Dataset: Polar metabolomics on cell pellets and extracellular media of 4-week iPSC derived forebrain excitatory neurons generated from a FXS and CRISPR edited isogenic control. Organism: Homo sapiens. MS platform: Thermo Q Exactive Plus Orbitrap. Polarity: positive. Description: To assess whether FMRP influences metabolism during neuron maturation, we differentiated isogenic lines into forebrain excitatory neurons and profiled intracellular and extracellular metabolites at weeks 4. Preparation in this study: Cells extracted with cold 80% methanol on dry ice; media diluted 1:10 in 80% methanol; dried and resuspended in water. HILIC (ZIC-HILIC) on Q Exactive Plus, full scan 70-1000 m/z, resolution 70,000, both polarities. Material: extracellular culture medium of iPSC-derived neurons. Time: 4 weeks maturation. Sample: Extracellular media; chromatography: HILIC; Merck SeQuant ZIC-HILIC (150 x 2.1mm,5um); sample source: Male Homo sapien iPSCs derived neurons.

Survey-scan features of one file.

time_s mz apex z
4 158.118 1.8e5 -
9 132.081 2.6e4 -
10 105.045 1.2e5 -
12 142.159 4.1e4 -
12 204.102 3.3e4 -
12 198.185 3.0e4 -
12 206.154 2.2e4 -
15 122.072 5.3e5 -
15 130.166 4.2e4 -
15 171.138 4.0e4 -
16 196.108 3.8e4 -
16 154.072 3.2e4 -
16 156.113 3.0e4 -
16 149.107 2.8e4 -
16 211.144 2.6e4 -
16 237.164 2.5e4 -
17 112.095 3.3e4 -
17 194.129 3.1e4 -
19 353.207 3.8e4 -
19 130.168 3.0e4 -
19 201.123 2.4e4 -
20 205.108 5.7e4 -
20 254.175 3.3e4 -
22 104.107 5.4e5 -
22 198.149 1.5e5 -
22 204.088 3.7e4 -
22 153.113 3.2e4 -
22 151.062 2.9e4 -
22 137.059 2.7e4 -
23 122.072 7.7e5 -
23 72.081 4.8e5 -
23 126.075 3.3e4 -
23 107.086 3.0e4 -
25 130.169 4.2e4 -
25 112.059 3.6e4 -
25 197.103 3.4e4 -
25 130.106 3.3e4 -
25 186.149 3.1e4 -
25 246.149 2.9e4 -
25 438.379 2.5e4 -
